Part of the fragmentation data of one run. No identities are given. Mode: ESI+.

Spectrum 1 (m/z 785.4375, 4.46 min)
480.276: 999; 538.280: 722; 481.280: 546; 462.262: 450; 498.297: 448; 539.286: 313; 271.057: 285; 482.279: 185; 516.302: 166; 458.373: 147;
463.267: 137; 479.264: 129; 517.303: 126; 514.272: 119; 501.230: 115; 478.259: 113; 502.276: 106; 480.377: 104; 457.362: 101; 416.140: 99;
520.275: 99; 507.238: 98; 263.143: 95; 345.141: 95; 773.390: 95; 401.172: 92; 172.034: 91; 450.259: 91

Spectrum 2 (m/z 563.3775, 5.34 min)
563.377: 999; 339.155: 135; 561.314: 130; 114.062: 127; 260.147: 124; 312.188: 122; 455.276: 119; 452.253: 115; 84.079: 114; 423.080: 114;
395.757: 112; 203.101: 110; 327.121: 110; 412.217: 110; 84.041: 109; 235.095: 109; 146.025: 107; 223.109: 105; 539.352: 105; 86.095: 104;
129.066: 104; 307.112: 104; 229.111: 102; 282.095: 100; 381.784: 100; 487.156: 100; 140.070: 99; 182.098: 99

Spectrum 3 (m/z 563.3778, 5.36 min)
563.380: 999; 385.300: 228; 129.102: 200; 389.224: 180; 484.707: 152; 201.024: 146; 383.157: 144; 424.263: 142; 157.102: 134; 214.003: 132;
217.026: 130; 444.271: 128; 170.084: 126; 484.129: 126; 105.069: 124; 303.095: 124; 398.169: 122; 343.224: 120; 453.230: 120; 500.150: 120;
156.075: 118; 110.072: 116; 260.060: 114; 340.159: 114; 356.092: 114; 437.678: 114; 394.323: 112; 147.111: 110

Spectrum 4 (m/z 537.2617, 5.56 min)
500.244: 999; 500.757: 344; 481.084: 337; 280.061: 332; 491.244: 281; 276.999: 256; 502.246: 235; 379.685: 184; 122.030: 170; 376.169: 167;
498.186: 165; 219.139: 158; 245.027: 153; 487.269: 151; 189.079: 149; 411.019: 149; 175.151: 146; 335.031: 144; 427.716: 144; 231.174: 142;
297.257: 142; 403.206: 142; 161.129: 139; 418.207: 139; 151.098: 137; 217.196: 137; 321.276: 137; 505.091: 137

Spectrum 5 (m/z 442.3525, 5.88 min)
149.130: 999; 85.028: 988; 334.071: 901; 96.094: 825; 83.087: 793; 91.054: 782; 123.114: 749; 144.106: 727; 95.082: 717; 363.080: 717;
108.089: 706; 263.233: 651; 289.129: 651; 394.176: 651; 168.109: 641; 215.097: 641; 240.176: 630; 328.957: 630; 141.986: 619; 234.906: 619;
239.185: 619; 335.937: 619; 142.079: 608; 154.060: 608; 388.192: 586; 84.079: 576; 264.237: 576; 109.100: 565

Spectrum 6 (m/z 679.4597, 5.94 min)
679.464: 999; 368.181: 120; 465.208: 106; 298.163: 103; 104.995: 100; 348.662: 94; 201.128: 91; 253.150: 91; 584.140: 91; 261.164: 90;
416.190: 88; 361.200: 85; 141.019: 84; 432.268: 84; 501.324: 84; 323.185: 82; 158.879: 81; 349.331: 81; 350.182: 81; 598.302: 79;
174.113: 78; 187.111: 78; 618.171: 78; 119.084: 76; 365.106: 76; 380.224: 76; 394.678: 75; 555.177: 75

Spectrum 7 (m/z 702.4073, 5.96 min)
333.180: 999; 334.181: 301; 474.258: 240; 587.343: 149; 446.270: 143; 299.135: 126; 475.263: 116; 243.152: 95; 229.156: 94; 402.241: 92;
287.184: 90; 640.721: 90; 121.100: 89; 659.464: 89; 215.138: 88; 335.241: 88; 288.174: 84; 311.222: 84; 429.247: 84; 147.072: 83;
559.338: 83; 291.039: 82; 300.036: 82; 214.124: 81; 528.260: 81; 537.327: 81; 212.021: 80; 588.333: 80

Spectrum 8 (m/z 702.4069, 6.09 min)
333.181: 999; 334.180: 295; 474.257: 129; 335.183: 99; 476.257: 81; 227.173: 72; 361.193: 68; 287.175: 67; 229.157: 62; 158.093: 62;
446.260: 62; 402.245: 61; 229.187: 60; 636.703: 59; 116.078: 59; 321.804: 57; 336.185: 56; 603.769: 55; 161.139: 55; 84.047: 53;
587.349: 52; 231.271: 51; 315.168: 51; 482.154: 51; 200.137: 51; 331.873: 51; 361.170: 51; 588.349: 50

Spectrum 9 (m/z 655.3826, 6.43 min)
616.179: 999; 655.382: 218; 462.339: 192; 217.030: 176; 247.173: 174; 512.927: 168; 406.983: 150; 331.102: 148; 179.172: 146; 617.184: 144;
104.109: 142; 168.071: 140; 557.168: 138; 256.167: 136; 189.175: 134; 121.103: 126; 145.047: 120; 181.008: 120; 191.176: 120; 220.947: 118;
511.191: 118; 128.065: 114; 113.043: 112; 159.114: 112; 173.131: 112; 344.234: 112; 477.274: 112; 652.347: 112

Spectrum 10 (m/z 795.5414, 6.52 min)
795.543: 999; 211.032: 190; 496.365: 178; 406.306: 165; 334.122: 160; 172.990: 158; 289.187: 158; 359.205: 158; 284.165: 155; 299.177: 155;
649.305: 153; 104.107: 148; 231.120: 148; 602.388: 148; 720.351: 148; 170.097: 145; 364.312: 145; 117.094: 143; 402.246: 143; 183.113: 138;
260.163: 138; 340.064: 138; 566.333: 133; 517.312: 130; 501.291: 128; 275.173: 125; 681.224: 125; 337.273: 123

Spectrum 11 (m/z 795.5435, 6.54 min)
795.541: 999; 177.058: 148; 351.310: 135; 175.135: 133; 370.955: 129; 625.253: 129; 271.070: 127; 120.077: 125; 173.128: 125; 731.109: 122;
379.043: 120; 493.251: 120; 165.092: 118; 422.229: 112; 285.222: 110; 395.381: 110; 147.072: 107; 516.254: 107; 620.386: 107; 676.965: 107;
483.254: 105; 495.191: 105; 521.575: 103; 82.975: 101; 130.050: 101; 184.056: 101; 199.109: 101; 203.176: 101

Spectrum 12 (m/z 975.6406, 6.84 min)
496.339: 999; 497.339: 358; 518.317: 218; 519.323: 95; 498.346: 86; 544.336: 71; 104.105: 63; 184.117: 61; 522.357: 60; 469.315: 57;
432.783: 55; 498.527: 55; 184.068: 54; 482.939: 52; 505.323: 50; 474.462: 49; 476.860: 49; 837.400: 49; 397.176: 48; 431.304: 47;
397.462: 46; 386.282: 43; 403.165: 42; 522.878: 42; 479.321: 41; 105.103: 39; 332.082: 38; 619.262: 38

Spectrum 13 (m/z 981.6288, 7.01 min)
544.334: 999; 545.341: 310; 522.354: 275; 502.325: 239; 496.342: 199; 81.036: 167; 184.072: 142; 481.343: 120; 323.185: 118; 253.115: 116;
502.378: 110; 293.237: 108; 363.917: 106; 233.115: 104; 459.253: 104; 104.106: 103; 592.161: 103; 922.028: 99; 934.641: 99; 145.047: 97;
586.294: 97; 924.665: 95; 504.319: 93; 507.263: 93; 880.074: 91; 464.308: 89; 512.328: 87; 583.500: 87

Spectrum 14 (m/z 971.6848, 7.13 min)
510.353: 999; 508.373: 591; 506.358: 442; 508.276: 254; 509.375: 184; 511.357: 180; 507.372: 160; 184.074: 144; 464.311: 139; 510.293: 126;
104.104: 82; 507.995: 67; 509.277: 61; 511.718: 61; 206.931: 57; 406.181: 55; 860.989: 55; 321.194: 55; 423.194: 55; 654.145: 55;
411.103: 54; 511.926: 54; 310.308: 52; 425.233: 52; 496.324: 52; 506.319: 52; 504.337: 51; 514.381: 50

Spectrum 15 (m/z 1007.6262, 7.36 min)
482.320: 999; 341.303: 261; 524.369: 248; 483.326: 239; 464.318: 212; 342.306: 132; 484.329: 96; 184.075: 92; 216.063: 83; 482.386: 82;
526.307: 82; 341.347: 73; 185.073: 63; 465.307: 55; 641.379: 51; 344.712: 50; 465.408: 50; 88.042: 47; 570.273: 45; 570.407: 43;
351.670: 43; 411.998: 43; 461.057: 43; 296.195: 42; 342.365: 41; 555.376: 41; 879.470: 41; 452.154: 39

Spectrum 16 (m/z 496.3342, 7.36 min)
496.330: 999; 184.073: 517; 327.289: 503; 478.326: 310; 494.358: 300; 104.108: 258; 185.081: 248; 112.072: 231; 149.094: 231; 155.016: 231;
354.292: 214; 401.227: 214; 117.089: 207; 316.356: 203; 258.101: 200; 215.135: 193; 271.260: 193; 388.152: 193; 223.034: 190; 157.109: 186;
86.096: 183; 161.858: 179; 370.732: 179; 140.065: 176; 400.399: 176; 464.294: 176; 161.128: 172; 109.062: 165

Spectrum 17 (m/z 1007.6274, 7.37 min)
482.324: 999; 341.304: 262; 483.326: 257; 464.313: 141; 524.367: 139; 342.309: 89; 421.270: 68; 526.306: 60; 184.073: 59; 525.372: 58;
465.317: 57; 484.330: 41; 504.309: 30; 422.272: 28; 466.316: 28; 527.317: 26; 310.313: 25; 343.314: 23; 216.060: 21

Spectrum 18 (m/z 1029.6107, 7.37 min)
504.304: 999; 548.296: 699; 546.348: 385; 505.309: 288; 549.299: 288; 341.300: 266; 483.321: 181; 184.072: 165; 461.261: 136; 482.324: 131;
464.306: 128; 506.316: 119; 524.370: 119; 547.363: 110; 443.247: 108; 342.305: 83; 370.293: 83; 549.234: 82; 242.046: 81; 546.415: 81;
392.705: 77; 422.286: 77; 548.348: 75; 549.355: 75; 944.548: 75; 331.178: 73; 487.295: 73; 517.329: 73

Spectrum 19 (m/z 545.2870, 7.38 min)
461.264: 999; 487.276: 618; 207.994: 360; 184.071: 232; 488.281: 230; 443.259: 209; 530.284: 200; 341.303: 183; 462.257: 159; 477.224: 152;
202.124: 141; 325.128: 132; 534.248: 132; 191.002: 128; 480.313: 118; 423.877: 116; 86.098: 111; 118.083: 111; 120.965: 111; 113.074: 110;
216.063: 108; 324.118: 106; 501.928: 105; 140.927: 101; 189.161: 101; 241.061: 101; 341.339: 101; 459.210: 101

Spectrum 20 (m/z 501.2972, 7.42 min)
461.264: 999; 462.267: 169; 443.254: 160; 341.305: 154; 145.998: 112; 477.228: 66; 195.000: 58; 342.307: 54; 486.296: 46; 164.006: 46;
327.288: 43; 381.318: 40; 424.978: 37; 152.826: 36; 461.660: 36; 453.098: 36; 313.274: 35; 285.124: 34; 209.151: 34; 289.085: 33;
301.129: 33; 336.375: 33; 288.707: 32; 226.172: 32; 391.107: 31; 479.051: 31; 120.967: 30; 487.300: 30

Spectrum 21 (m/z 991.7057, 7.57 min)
524.369: 999; 525.375: 340; 467.331: 174; 468.352: 147; 242.046: 119; 436.165: 119; 523.870: 102; 526.366: 102; 723.239: 102; 428.156: 100;
123.864: 95; 546.348: 95; 878.353: 95; 851.769: 93; 350.163: 91; 526.323: 91; 265.269: 88; 516.263: 88; 672.432: 86; 862.530: 86;
105.115: 85; 530.346: 83; 488.312: 81; 768.318: 81; 215.141: 80; 510.275: 80; 646.364: 80; 527.365: 78

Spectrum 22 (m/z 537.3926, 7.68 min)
184.072: 999; 537.394: 511; 104.104: 239; 179.073: 211; 183.102: 168; 425.211: 168; 355.319: 153; 503.318: 150; 98.983: 147; 360.293: 145;
241.178: 140; 289.091: 140; 432.121: 135; 535.254: 132; 343.226: 130; 303.180: 127; 322.170: 127; 342.308: 127; 88.034: 125; 97.103: 125;
194.995: 125; 308.307: 125; 258.114: 117; 368.317: 117; 124.997: 114; 421.293: 112; 387.248: 109; 389.343: 109

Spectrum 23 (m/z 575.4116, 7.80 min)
575.416: 999; 184.072: 622; 104.105: 389; 151.003: 171; 152.119: 157; 138.035: 155; 337.331: 155; 173.023: 153; 98.987: 148; 184.107: 148;
494.448: 139; 249.168: 136; 163.015: 132; 529.774: 130; 273.221: 123; 342.311: 123; 185.084: 120; 476.652: 120; 203.024: 118; 444.315: 116;
412.362: 111; 464.051: 109; 243.173: 106; 328.085: 104; 573.369: 104; 529.165: 102; 147.115: 99; 413.258: 99

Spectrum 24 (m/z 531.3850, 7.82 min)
531.385: 999; 261.106: 115; 338.182: 113; 181.024: 112; 311.156: 108; 176.057: 105; 295.092: 105; 480.427: 103; 220.132: 101; 290.930: 101;
117.092: 94; 143.016: 92; 184.085: 89; 195.001: 85; 210.043: 85; 360.339: 85; 266.176: 84; 368.169: 84; 523.861: 84; 89.002: 80;
371.166: 80; 475.863: 80; 495.187: 80; 472.854: 78; 109.100: 77; 355.240: 77; 358.982: 77; 363.394: 77

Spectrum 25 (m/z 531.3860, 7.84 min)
531.387: 999; 236.129: 154; 233.239: 139; 227.141: 100; 341.299: 100; 284.295: 96; 242.105: 93; 529.549: 93; 112.939: 90; 471.281: 90;
354.292: 88; 225.112: 85; 265.000: 83; 343.263: 83; 469.944: 83; 176.991: 81; 289.078: 81; 399.231: 81; 329.992: 79; 344.236: 79;
496.403: 79; 346.701: 78; 263.085: 76; 329.176: 76; 275.862: 74; 305.126: 74; 217.075: 69; 489.316: 69

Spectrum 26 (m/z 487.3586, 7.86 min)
487.360: 999; 144.078: 102; 179.108: 91; 328.171: 89; 272.106: 82; 144.124: 80; 340.664: 78; 124.934: 76; 227.183: 72; 221.047: 70;
97.062: 68; 401.371: 68; 150.942: 66; 413.282: 65; 289.277: 63; 336.979: 63; 217.119: 62; 194.998: 60; 427.214: 60; 190.075: 58;
452.226: 58; 153.037: 57; 340.176: 55; 170.984: 53; 187.145: 53; 338.338: 53; 159.074: 52; 189.119: 52

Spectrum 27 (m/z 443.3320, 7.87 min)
443.335: 999; 350.337: 100; 98.983: 97; 140.062: 94; 131.087: 91; 235.049: 89; 121.098: 80; 85.037: 78; 257.121: 76; 231.080: 73;
202.053: 72; 359.346: 72; 329.126: 69; 441.327: 69; 123.044: 67; 319.212: 67; 345.240: 67; 357.209: 65; 349.203: 64; 409.347: 64;
399.234: 61; 285.077: 56; 272.173: 53; 369.142: 51; 439.716: 48; 266.211: 45

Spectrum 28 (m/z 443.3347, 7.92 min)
443.333: 999; 169.028: 122; 204.141: 86; 127.012: 83; 369.196: 79; 222.044: 73; 233.152: 73; 218.960: 71; 306.016: 71; 281.144: 70;
321.183: 69; 80.947: 66; 337.834: 64; 142.971: 63; 337.170: 62; 274.837: 60; 313.267: 60; 252.053: 59; 98.997: 58; 184.080: 58;
283.904: 58; 214.110: 53; 249.805: 52; 131.108: 51; 259.217: 51; 313.337: 51; 262.250: 50; 399.235: 50

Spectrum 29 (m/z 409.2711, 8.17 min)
112.999: 999; 169.027: 511; 158.823: 117; 58.945: 111; 170.037: 98; 151.020: 95; 155.008: 91; 90.940: 87; 97.100: 87; 381.182: 85;
106.077: 84; 240.179: 81; 208.022: 79; 257.055: 74; 255.222: 66; 351.179: 66; 163.113: 65; 223.148: 62; 309.143: 62; 355.300: 62;
95.001: 61; 407.207: 61; 149.020: 58; 369.184: 58; 109.104: 55; 255.181: 53; 371.168: 51; 338.346: 48

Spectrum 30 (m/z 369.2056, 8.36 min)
324.326: 999; 127.056: 114; 241.165: 103; 175.111: 82; 324.370: 82; 183.183: 71; 184.892: 71; 307.192: 71; 157.082: 67; 283.284: 64;
190.950: 63; 282.279: 59; 325.324: 55; 280.847: 51; 369.207: 51; 135.112: 48; 305.279: 47; 323.299: 47; 289.044: 44; 326.330: 44;
271.161: 40; 96.927: 39; 196.974: 35; 324.963: 31

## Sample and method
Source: Mus musculus
Acquired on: maXis
Preparation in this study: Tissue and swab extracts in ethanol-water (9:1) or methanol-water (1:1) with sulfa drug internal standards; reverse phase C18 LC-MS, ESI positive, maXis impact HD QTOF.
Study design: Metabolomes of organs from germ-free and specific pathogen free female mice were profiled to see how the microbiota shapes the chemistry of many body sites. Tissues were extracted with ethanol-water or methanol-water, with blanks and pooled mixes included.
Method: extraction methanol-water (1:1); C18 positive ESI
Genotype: germ free
Sex: female
Extract: methanol-water (1:1)
Health: healthy
Data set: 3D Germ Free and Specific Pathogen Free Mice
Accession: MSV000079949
